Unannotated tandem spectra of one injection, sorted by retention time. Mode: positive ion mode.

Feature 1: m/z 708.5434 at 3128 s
124.9998 <35>
184.0733 <999>
185.0769 <260>
186.0775 <124>

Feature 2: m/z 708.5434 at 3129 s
184.0188 <999>
185.0086 <269>
186.0114 <109>

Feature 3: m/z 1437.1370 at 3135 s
704.9662 <47>
705.7025 <628>
719.7812 <40>
732.6509 <999>
746.6556 <96>
915.6458 <968>
916.5310 <34>

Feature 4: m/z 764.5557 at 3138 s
184.0195 <999>
524.3797 <101>
579.6850 <49>
623.6027 <220>
706.6609 <43>

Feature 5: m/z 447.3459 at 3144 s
85.0799 <185>
99.0229 <174>
141.0589 <795>
148.9842 <57>
287.9278 <30>
289.1156 <999>
307.2059 <340>

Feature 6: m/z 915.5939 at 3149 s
145.1008 <49>
184.0733 <999>
203.1803 <53>
297.2582 <146>
315.2678 <314>
317.0644 <49>
341.3048 <471>
371.2942 <552>
389.3029 <61>
655.5661 <385>

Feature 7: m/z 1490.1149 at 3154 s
732.6907 <884>
746.7168 <117>
758.6707 <999>
772.7325 <132>
915.7438 <55>
941.8057 <57>
1431.2189 <57>

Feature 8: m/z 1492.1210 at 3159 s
732.6507 <778>
733.6484 <968>
734.6532 <251>
746.6509 <110>
747.6802 <125>
758.6685 <798>
759.6474 <999>
760.6621 <388>
772.6243 <121>
773.7363 <155>

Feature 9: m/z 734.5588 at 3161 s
184.0341 <999>
184.9983 <293>
186.0137 <104>

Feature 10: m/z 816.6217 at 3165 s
184.0013 <338>
605.7302 <104>
629.7083 <133>
630.6641 <200>
631.6627 <999>
675.7095 <103>
718.6569 <117>
757.4473 <120>
758.6346 <326>
798.7806 <98>

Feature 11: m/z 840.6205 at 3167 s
629.6805 <56>
641.7652 <38>
653.7678 <99>
654.7291 <119>
655.6694 <999>
699.6577 <110>
781.7544 <70>
782.6894 <888>
783.3795 <32>

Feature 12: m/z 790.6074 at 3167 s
184.0328 <363>
524.5184 <45>
591.6825 <95>
605.6755 <343>
649.6437 <66>
692.5841 <79>
732.6645 <999>

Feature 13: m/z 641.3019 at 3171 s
249.2513 <57>
267.2423 <554>
340.0225 <240>
624.2511 <999>

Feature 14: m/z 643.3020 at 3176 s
267.2398 <322>
340.1398 <81>
341.1012 <40>
342.0459 <143>
623.6564 <45>
624.6265 <30>
626.3295 <999>

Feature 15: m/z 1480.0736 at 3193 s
720.7070 <692>
721.6534 <758>
722.7373 <405>
734.7094 <132>
758.6898 <574>
759.6628 <999>
760.7089 <618>
772.9054 <97>
773.7819 <104>
774.7623 <113>

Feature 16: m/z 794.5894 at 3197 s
183.9968 <999>
184.9662 <136>
463.2446 <52>
607.5533 <76>
609.6364 <188>
651.6559 <216>
652.6848 <149>
653.6144 <672>
735.6898 <83>
751.5844 <52>

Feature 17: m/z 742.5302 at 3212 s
146.9818 <284>
184.0733 <999>
313.2738 <126>
314.2772 <159>
315.2801 <79>
537.4877 <151>
559.4692 <164>
600.5077 <41>
601.5101 <330>
683.4623 <77>

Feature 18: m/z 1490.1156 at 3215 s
732.6353 <907>
733.6132 <713>
746.6638 <125>
747.6637 <90>
758.6488 <999>
759.6534 <834>
772.7056 <119>
773.6349 <102>
915.6633 <55>
1432.0947 <112>

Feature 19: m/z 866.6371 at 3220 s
607.4623 <65>
656.6786 <108>
682.7416 <332>
684.6271 <130>
709.7673 <54>
725.7573 <99>
807.7128 <96>
808.7578 <283>
809.6450 <999>
849.7418 <222>

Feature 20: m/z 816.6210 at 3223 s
184.0733 <999>
185.0774 <31>
559.1135 <31>
605.5506 <110>
631.5632 <153>
718.4888 <79>

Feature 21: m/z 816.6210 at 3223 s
184.0620 <44>
605.7094 <286>
629.8471 <36>
630.7146 <38>
631.7197 <999>
675.7014 <115>
718.6386 <90>
757.6439 <109>
758.7219 <128>

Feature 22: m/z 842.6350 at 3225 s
184.0286 <276>
631.7343 <31>
655.7133 <74>
656.6802 <170>
657.6545 <999>
782.6177 <45>
783.6135 <66>
784.7054 <258>
824.7907 <50>

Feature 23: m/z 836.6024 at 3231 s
183.9920 <591>
184.9870 <139>
186.0459 <44>
651.6497 <999>
749.6241 <56>
754.7463 <60>

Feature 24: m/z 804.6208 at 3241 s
183.9504 <37>
605.6180 <999>
621.5533 <45>
649.5695 <315>
744.6907 <31>
745.5520 <321>
746.6534 <381>
761.4459 <31>

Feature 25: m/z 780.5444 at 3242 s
184.0045 <116>
597.5673 <173>
721.5406 <999>

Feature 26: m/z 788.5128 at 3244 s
120.9661 <228>
164.0084 <301>
184.0734 <999>
185.0770 <176>
186.0777 <139>
339.2893 <90>
463.2222 <46>
625.5189 <191>
647.5007 <708>
745.4786 <51>

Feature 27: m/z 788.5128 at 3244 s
184.0189 <184>
185.0262 <45>
603.6229 <606>
647.5898 <999>
665.7096 <63>
690.5093 <34>
729.5796 <43>
745.5663 <985>

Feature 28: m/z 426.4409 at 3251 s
247.1171 <203>
255.7382 <142>
259.2622 <133>
366.2688 <127>
368.2796 <147>
381.3855 <137>
390.3882 <245>
391.2506 <235>
408.4009 <951>
409.4270 <999>

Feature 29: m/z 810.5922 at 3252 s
183.9819 <999>
184.9772 <195>
186.0674 <35>
625.6382 <91>
627.5874 <60>
750.6017 <77>
751.6389 <90>

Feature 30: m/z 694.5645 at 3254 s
184.0734 <999>
185.0769 <284>
186.0777 <133>

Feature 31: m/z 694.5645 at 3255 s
184.0217 <999>
184.9897 <288>
185.9976 <101>

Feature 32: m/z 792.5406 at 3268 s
184.0106 <283>
606.6694 <73>
607.6448 <155>
651.6183 <999>

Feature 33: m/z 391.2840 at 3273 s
71.0523 <127>
113.0231 <278>
148.9731 <999>
166.9693 <159>
260.9743 <165>
279.1565 <873>
373.3327 <104>

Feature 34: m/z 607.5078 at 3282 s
135.0786 <36>
149.0696 <34>
169.1352 <37>
171.1685 <33>
261.3045 <48>
267.3254 <35>
279.3096 <999>
309.3078 <82>
551.5383 <93>
589.6142 <133>

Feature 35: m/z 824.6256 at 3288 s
184.0459 <311>
185.0530 <168>
625.5842 <396>
639.7047 <999>
723.6012 <112>
726.6902 <86>
742.7605 <219>
765.5681 <456>
766.6181 <970>
806.7738 <188>

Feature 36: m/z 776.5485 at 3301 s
385.3241 <162>
386.3339 <295>
387.3342 <182>
390.3237 <719>
391.3350 <999>
392.3200 <468>
591.6224 <54>
635.6223 <47>
757.6622 <65>
758.6533 <258>

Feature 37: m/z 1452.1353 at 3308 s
716.6281 <46>
717.8129 <84>
718.6558 <999>
732.6928 <117>
734.6372 <702>
735.6412 <56>
748.6353 <142>
901.7219 <39>
917.6604 <99>
1393.1072 <57>

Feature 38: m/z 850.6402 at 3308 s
184.0733 <999>
185.0773 <165>
186.0770 <68>
222.0136 <55>
300.0127 <41>
478.3272 <52>
651.5236 <69>

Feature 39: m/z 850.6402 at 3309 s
183.9412 <95>
478.5035 <41>
551.6619 <49>
577.7308 <42>
651.6138 <999>
665.6152 <72>
667.5561 <41>
752.6783 <58>
768.6206 <68>
791.5874 <73>

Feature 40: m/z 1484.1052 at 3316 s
716.7026 <207>
717.6780 <271>
718.8053 <575>
742.7597 <646>
749.7393 <186>
766.5944 <733>
768.7833 <999>
782.8237 <464>
794.5095 <172>
795.1388 <156>

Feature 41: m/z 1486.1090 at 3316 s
718.6356 <999>
732.7405 <74>
742.7163 <212>
743.6493 <60>
744.7153 <197>
768.7567 <841>
782.7469 <165>
901.7375 <104>
951.6654 <72>
1427.3625 <73>

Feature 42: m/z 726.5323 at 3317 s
361.3464 <207>
362.3547 <326>
363.3979 <152>
364.3528 <887>
365.3401 <999>
366.3208 <420>
707.6851 <209>
708.6340 <280>

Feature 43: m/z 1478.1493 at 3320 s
717.7892 <63>
718.6846 <999>
732.7004 <130>
734.6555 <96>
744.6913 <180>
760.6716 <732>
761.6735 <40>
774.7117 <153>
943.8213 <96>
1419.2333 <77>

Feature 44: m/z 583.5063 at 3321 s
203.1385 <97>
267.3006 <65>
269.2223 <209>
277.2966 <87>
279.2756 <999>
285.2195 <139>
287.3380 <70>
509.6937 <106>
547.6271 <69>
565.5903 <391>

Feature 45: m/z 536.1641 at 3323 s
147.0656 <137>
149.0449 <469>
221.0844 <135>
281.0512 <999>
299.0618 <701>
326.9661 <116>
341.0177 <153>
344.9766 <164>
359.0288 <109>
415.0369 <494>

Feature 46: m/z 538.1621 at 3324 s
149.0448 <810>
281.0510 <912>
282.0516 <427>
283.0483 <999>
299.0616 <636>
300.0620 <278>
301.0588 <791>
343.0156 <229>
346.9739 <248>
417.0349 <974>

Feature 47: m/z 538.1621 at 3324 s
281.0769 <72>
282.0546 <45>
283.0580 <100>
505.1834 <370>
520.5806 <112>
521.2200 <999>

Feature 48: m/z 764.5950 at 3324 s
124.9997 <68>
184.0733 <999>
185.0769 <428>
186.0776 <409>
187.0811 <94>

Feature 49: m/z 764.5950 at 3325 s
183.9838 <999>
184.9921 <476>
185.9863 <423>
186.9999 <89>
705.5578 <58>

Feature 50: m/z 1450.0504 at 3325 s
361.3340 <113>
362.3383 <70>
364.2784 <289>
365.3769 <157>
584.6986 <97>
724.6044 <707>
725.5960 <999>
726.5587 <439>
947.9954 <132>
948.9636 <196>

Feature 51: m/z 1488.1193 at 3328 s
669.5423 <113>
728.7853 <233>
744.7615 <999>
758.9796 <105>
760.5453 <170>
769.7999 <96>
782.7351 <159>
927.7128 <115>
1204.8110 <97>
1428.3885 <101>

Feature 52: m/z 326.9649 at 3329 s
98.9839 <7>
311.9409 <10>
326.9657 <999>

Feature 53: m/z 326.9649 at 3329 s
250.9674 <46>
309.3093 <8>
326.9604 <999>

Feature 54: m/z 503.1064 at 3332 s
147.0656 <296>
149.0448 <999>
221.0843 <250>
281.0511 <835>
299.0618 <588>
326.9659 <302>
341.0176 <175>
344.9765 <416>
359.0285 <130>
415.0367 <256>

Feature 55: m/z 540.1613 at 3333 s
149.0448 <550>
151.0416 <340>
281.0510 <279>
283.0487 <999>
284.0482 <285>
285.0455 <335>
301.0591 <697>
302.0594 <266>
303.0561 <248>
419.0325 <751>

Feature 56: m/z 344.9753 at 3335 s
138.0129 <380>
203.1161 <730>
215.1556 <180>
234.2034 <743>
249.2068 <429>
284.1726 <388>
310.3568 <577>
328.3907 <999>
343.3459 <664>

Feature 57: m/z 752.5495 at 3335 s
364.2996 <722>
365.3159 <999>
366.3052 <494>
387.3278 <238>
388.3382 <440>
389.3370 <393>
390.3288 <340>
391.3158 <501>
392.3094 <280>
734.6534 <607>

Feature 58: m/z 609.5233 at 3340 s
269.2846 <70>
277.2682 <75>
279.2789 <999>
285.3203 <82>
287.3076 <74>
305.2913 <254>
311.3445 <105>
355.0984 <831>
535.6108 <68>
591.6036 <417>

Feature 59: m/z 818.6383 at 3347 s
183.9722 <999>
552.3973 <62>
619.6298 <48>
632.6732 <39>
633.6397 <136>
677.6638 <90>
695.5578 <36>
758.5747 <34>
759.6335 <334>
760.6403 <974>

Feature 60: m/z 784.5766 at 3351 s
184.0058 <55>
600.6337 <145>
601.6229 <54>
723.8242 <127>
724.6252 <999>
725.5101 <357>

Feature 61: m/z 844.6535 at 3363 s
183.9715 <103>
658.8141 <38>
659.6299 <379>
703.6102 <94>
784.6407 <143>
785.6008 <999>
786.6609 <902>

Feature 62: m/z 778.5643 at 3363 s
184.0733 <235>
292.2986 <44>
293.3032 <52>
387.2894 <500>
388.2926 <999>
389.2961 <693>
390.2762 <116>
391.2798 <177>
392.2830 <84>
719.5024 <65>

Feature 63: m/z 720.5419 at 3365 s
184.0732 <999>
185.0768 <145>
186.0775 <49>
579.5260 <168>

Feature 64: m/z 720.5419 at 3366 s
184.0076 <103>
577.6005 <104>
578.6686 <245>
579.6083 <999>

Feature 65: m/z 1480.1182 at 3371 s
718.7932 <451>
719.7776 <707>
720.6661 <397>
732.7466 <411>
748.6434 <303>
760.6798 <999>
761.7264 <757>
762.7900 <860>
776.9222 <195>
1421.3281 <223>

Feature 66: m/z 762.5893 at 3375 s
184.0700 <999>
185.0271 <242>
186.0437 <69>
378.3073 <109>
385.3727 <43>

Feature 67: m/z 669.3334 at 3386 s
295.3296 <801>
340.0733 <251>
650.2790 <34>
652.2585 <999>

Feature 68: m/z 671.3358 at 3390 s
295.2969 <407>
296.2746 <160>
297.3436 <193>
340.1048 <56>
341.1725 <36>
341.9906 <69>
653.1834 <92>
654.3163 <999>

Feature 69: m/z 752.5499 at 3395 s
360.3042 <208>
364.3325 <333>
365.3105 <442>
366.3150 <190>
388.3525 <170>
392.3589 <676>
393.3481 <914>
394.3351 <465>
611.6155 <999>
734.6494 <403>

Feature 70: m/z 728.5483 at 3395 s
93.0697 <38>
95.0853 <75>
109.1012 <40>
121.1009 <38>
266.2840 <93>
267.2880 <94>
363.2894 <540>
364.2922 <999>
365.2950 <665>
366.2674 <88>

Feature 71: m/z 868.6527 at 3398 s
505.2376 <41>
657.7794 <41>
683.7559 <505>
685.6409 <105>
783.7883 <48>
786.9495 <57>
809.5201 <428>
810.6841 <999>
825.6546 <45>
851.7940 <42>

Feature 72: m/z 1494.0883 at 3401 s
732.7491 <295>
733.6726 <382>
734.7231 <809>
746.7505 <68>
747.8215 <69>
748.7841 <89>
760.7125 <999>
761.7004 <241>
774.7687 <146>
1435.2252 <70>

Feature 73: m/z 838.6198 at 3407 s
184.0010 <999>
184.9682 <240>
185.9664 <74>
653.6097 <126>

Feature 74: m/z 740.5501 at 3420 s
361.3214 <155>
362.2912 <266>
363.2946 <182>
378.3178 <705>
379.3047 <999>
380.2816 <558>
599.6517 <228>
681.5349 <660>
697.5659 <46>
722.6498 <285>

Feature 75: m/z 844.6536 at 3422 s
659.6688 <999>
703.6497 <93>
785.6428 <111>
786.7109 <300>

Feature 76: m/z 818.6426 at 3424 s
183.9930 <118>
633.6697 <563>
635.5892 <42>
677.6376 <206>
758.7153 <35>
759.6160 <999>
760.6618 <36>
775.5995 <147>

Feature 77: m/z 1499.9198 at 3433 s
599.5904 <75>
681.5059 <171>
718.6666 <231>
723.5547 <172>
732.7412 <67>
740.6275 <359>
774.6998 <57>
780.6683 <58>
782.6345 <999>
1441.1421 <73>

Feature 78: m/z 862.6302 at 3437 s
184.0439 <999>
677.7570 <137>
775.6870 <144>
780.6616 <92>
803.8119 <68>
844.8890 <38>

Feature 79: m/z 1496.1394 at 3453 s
720.7040 <835>
721.7137 <999>
722.6989 <343>
734.8597 <141>
735.7028 <177>
774.7329 <550>
775.6847 <677>
776.7968 <432>
777.7571 <123>
789.8547 <175>

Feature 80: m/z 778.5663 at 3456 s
385.3643 <199>
386.3583 <322>
387.3510 <185>
389.3800 <245>
390.3614 <675>
392.3701 <784>
393.3682 <999>
394.3668 <429>
759.7128 <152>
760.7080 <369>

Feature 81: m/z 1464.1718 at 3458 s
718.7042 <128>
719.7457 <145>
720.7135 <999>
734.7547 <128>
744.7228 <770>
745.7235 <149>
746.7404 <95>
758.7726 <151>
927.7878 <90>
1405.2550 <61>

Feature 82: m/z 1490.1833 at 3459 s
720.7515 <76>
744.6915 <999>
745.6900 <939>
746.6805 <636>
758.6720 <152>
759.6956 <127>
760.7169 <80>
770.6654 <70>
927.7200 <85>
928.7216 <86>

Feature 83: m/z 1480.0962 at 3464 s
718.7059 <54>
720.5623 <999>
734.7405 <221>
745.7889 <45>
746.6545 <193>
760.6100 <802>
761.6993 <142>
774.6475 <201>
943.7450 <126>
1421.3448 <80>

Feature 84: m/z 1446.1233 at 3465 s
603.5820 <413>
629.6406 <38>
684.7065 <34>
702.6541 <70>
742.6117 <97>
743.7848 <145>
744.6443 <999>
967.0166 <55>

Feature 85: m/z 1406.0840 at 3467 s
339.3541 <201>
364.3033 <340>
365.3471 <223>
561.6106 <211>
702.0456 <191>
702.6984 <533>
703.6248 <999>
704.6755 <650>
925.9188 <234>
926.9771 <264>

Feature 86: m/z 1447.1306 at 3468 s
603.6639 <84>
604.7026 <137>
605.7379 <77>
744.7546 <182>
745.7393 <308>
746.7473 <999>

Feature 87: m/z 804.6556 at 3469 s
95.0853 <68>
184.0734 <999>
185.0770 <187>
186.0775 <111>
385.2735 <178>
386.2772 <300>
387.2799 <221>
418.3116 <55>
419.3100 <84>
605.5508 <388>

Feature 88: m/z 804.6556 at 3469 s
386.3098 <70>
387.3088 <63>
418.3298 <169>
419.3479 <281>
420.3741 <136>
605.6157 <999>
619.7056 <94>
745.6287 <61>
746.6708 <189>
786.6147 <81>

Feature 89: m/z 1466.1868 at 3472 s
719.9022 <114>
720.6927 <959>
721.7055 <138>
734.7051 <144>
745.8079 <142>
746.7078 <999>
747.6940 <130>
760.7046 <155>
903.7256 <78>
929.8060 <73>

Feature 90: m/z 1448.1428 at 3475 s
364.3771 <74>
592.8126 <64>
702.5660 <66>
718.8091 <172>
730.8767 <57>
732.8517 <82>
744.6954 <72>
746.7265 <999>
747.6928 <985>
748.7961 <825>

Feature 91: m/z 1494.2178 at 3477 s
98.9839 <46>
124.9998 <122>
184.0734 <999>
185.0769 <114>

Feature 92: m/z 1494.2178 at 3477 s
746.7202 <802>
747.6903 <999>
748.6686 <276>
760.7562 <129>
761.7108 <180>
762.6833 <50>
929.7198 <54>
930.7400 <92>
931.7903 <35>
1434.2429 <46>

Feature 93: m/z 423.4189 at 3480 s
331.3754 <44>
349.3980 <132>
351.3561 <38>
369.4117 <999>

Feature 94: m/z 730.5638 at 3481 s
184.0732 <523>
292.3002 <33>
293.3027 <42>
339.2892 <601>
340.2926 <999>
341.2955 <606>
390.2771 <101>
391.2802 <160>
392.2836 <90>

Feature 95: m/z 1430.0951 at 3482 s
339.2607 <210>
364.2355 <206>
390.2565 <363>
561.6295 <117>
587.6306 <125>
702.5346 <631>
710.6230 <57>
728.5209 <999>
950.7838 <399>

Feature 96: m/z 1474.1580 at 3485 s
585.6085 <65>
741.6672 <48>
746.7517 <951>
754.5781 <226>
772.7171 <999>
785.7253 <33>
885.6704 <89>
994.8842 <288>
1431.2864 <55>

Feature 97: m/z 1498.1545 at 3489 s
722.9770 <169>
746.6581 <176>
748.6641 <999>
749.8853 <559>
750.7623 <535>
751.9905 <226>
796.8949 <700>
876.6212 <191>
1125.7283 <271>
1138.1168 <208>

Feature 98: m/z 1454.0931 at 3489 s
184.0732 <999>
285.8868 <49>
294.3123 <57>
339.2897 <295>
361.2733 <249>
392.2916 <86>
448.2435 <48>
557.6815 <55>
931.5676 <55>
1297.3340 <53>

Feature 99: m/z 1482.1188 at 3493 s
721.7377 <999>
722.8078 <337>
734.8694 <482>
735.6843 <398>
746.7720 <429>
747.7845 <757>
748.8424 <465>
760.8955 <688>
761.8213 <556>
762.8214 <421>

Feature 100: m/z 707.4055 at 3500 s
183.9692 <256>
321.9796 <350>
333.3318 <241>
351.3387 <999>
565.6454 <105>
566.6685 <158>
583.5669 <84>
587.6602 <73>
609.6774 <81>
690.3167 <634>

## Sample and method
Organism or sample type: Homo sapiens
MS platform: LTQ Orbitrap Velos
Preparation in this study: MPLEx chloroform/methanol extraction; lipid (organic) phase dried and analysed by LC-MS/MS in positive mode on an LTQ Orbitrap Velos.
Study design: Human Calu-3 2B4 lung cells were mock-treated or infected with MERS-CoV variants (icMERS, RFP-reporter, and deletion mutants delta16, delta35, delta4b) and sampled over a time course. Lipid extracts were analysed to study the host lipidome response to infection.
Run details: treatment: MERS-CoV expressing RFP infection; method: lipidomics, positive mode; time: 3 hours; material: Calu-3 2B4 cells
Title: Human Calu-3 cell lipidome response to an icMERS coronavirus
